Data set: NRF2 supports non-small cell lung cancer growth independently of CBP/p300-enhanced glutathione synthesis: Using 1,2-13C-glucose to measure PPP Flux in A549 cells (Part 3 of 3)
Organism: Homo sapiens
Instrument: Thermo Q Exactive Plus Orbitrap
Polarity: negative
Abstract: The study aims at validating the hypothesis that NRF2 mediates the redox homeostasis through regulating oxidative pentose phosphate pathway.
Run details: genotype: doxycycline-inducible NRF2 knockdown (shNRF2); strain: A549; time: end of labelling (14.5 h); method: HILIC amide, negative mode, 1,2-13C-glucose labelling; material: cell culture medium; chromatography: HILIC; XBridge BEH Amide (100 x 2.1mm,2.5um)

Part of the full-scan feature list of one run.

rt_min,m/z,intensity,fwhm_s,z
7.02,136.990,5.1e5,17,-
7.02,125.899,1.3e5,1,-
7.02,76.969,1.3e5,7,-
7.02,95.980,8.0e4,3,-
7.03,239.201,7.1e4,3,-
7.03,420.903,7.1e4,26,-
7.03,117.927,1.1e6,5,-
7.03,61.972,1.9e5,3,-
7.03,154.940,8.7e4,3,-
7.04,61.019,1.6e5,8,-
7.05,117.928,1.1e6,3,-
7.05,116.968,8.3e4,9,-
7.06,116.933,3.6e5,15,-
7.06,173.030,7.4e4,5,-
7.07,94.979,1.2e6,2,-
7.07,172.950,7.9e4,4,-
7.07,383.317,7.5e4,9,-
7.09,125.899,1.6e5,6,-
7.09,137.026,9.2e4,10,-
7.10,96.968,9.4e5,3,-
7.10,99.924,1.2e5,56,-
7.11,383.317,8.9e4,1,-
7.11,172.950,8.5e4,8,-
7.11,116.923,7.4e4,7,-
7.12,60.001,1.5e5,4,-
7.12,123.901,5.0e5,9,-
7.12,62.003,1.8e5,2,-
7.12,117.927,1.2e6,1,-
7.13,116.923,7.7e4,2,-
7.13,125.899,2.1e5,5,-
7.14,96.968,9.8e5,3,-
7.14,116.933,3.8e5,3,-
7.14,61.971,2.4e5,6,-
7.14,172.884,7.2e4,7,-
7.15,135.944,9.5e5,69,-
7.15,76.969,1.2e5,6,-
7.15,154.938,1.1e5,7,-
7.16,123.901,5.2e5,12,-
7.16,352.858,7.0e4,9,-
7.17,125.899,1.8e5,3,-
7.18,154.940,7.6e4,2,-
7.19,117.928,1.1e6,2,-
7.20,173.031,7.5e4,5,-
7.20,116.923,7.5e4,2,-
7.21,94.979,1.2e6,3,-
7.21,137.026,9.0e4,2,-
7.22,136.990,5.0e5,4,-
7.22,116.933,3.8e5,7,-
7.22,76.969,1.3e5,2,-
7.23,117.927,1.3e6,2,-
7.23,125.899,2.0e5,2,-
7.23,116.923,7.7e4,5,-
7.23,61.972,1.7e5,2,-
7.23,154.940,7.4e4,2,-
7.23,113.023,7.2e4,11,-
7.24,62.003,2.5e5,13,-
7.24,82.029,7.0e4,9,-
7.28,134.046,6.1e5,17,-
7.28,172.965,9.3e4,56,-
7.28,155.063,1.1e5,13,-
7.28,173.030,7.7e4,8,-
7.29,116.933,4.1e5,4,-
7.29,169.876,9.8e4,12,-
7.29,297.171,7.2e4,14,-
7.29,201.076,6.9e4,6,-
7.30,137.026,9.5e4,10,-
7.31,154.937,1.1e5,5,-
7.31,172.883,7.2e4,14,-
7.31,125.899,2.0e5,6,-
7.32,142.019,2.6e5,13,-
7.32,217.011,1.3e5,7,-
7.33,165.021,7.3e4,18,-
7.35,116.933,4.2e5,5,-
7.35,96.968,7.5e5,2,-
7.36,142.019,2.6e5,3,-
7.37,96.968,8.0e5,1,-
7.38,76.969,1.1e5,3,-
7.39,125.899,1.7e5,5,-
7.39,137.026,9.7e4,7,-
7.40,96.968,7.7e5,4,-
7.40,60.019,2.1e5,3,-
7.40,169.876,8.4e4,3,-
7.41,125.899,2.1e5,5,-
7.41,155.063,1.1e5,6,-
7.41,116.968,8.6e4,6,-
7.41,173.031,7.1e4,6,-
7.42,76.969,1.3e5,1,-
7.42,134.046,6.2e5,7,-
7.42,60.031,1.5e5,6,-
7.43,142.019,2.7e5,6,-
7.44,60.019,2.3e5,3,-
7.44,60.014,9.6e4,2,-
7.44,116.923,8.2e4,5,-
7.44,309.171,7.5e4,4,-
7.44,169.876,7.6e4,2,-
7.44,76.969,1.0e5,3,-
7.45,96.968,8.1e5,2,-
7.45,61.020,1.5e5,1,-
7.46,116.923,8.1e4,7,-
7.46,172.883,7.2e4,5,-
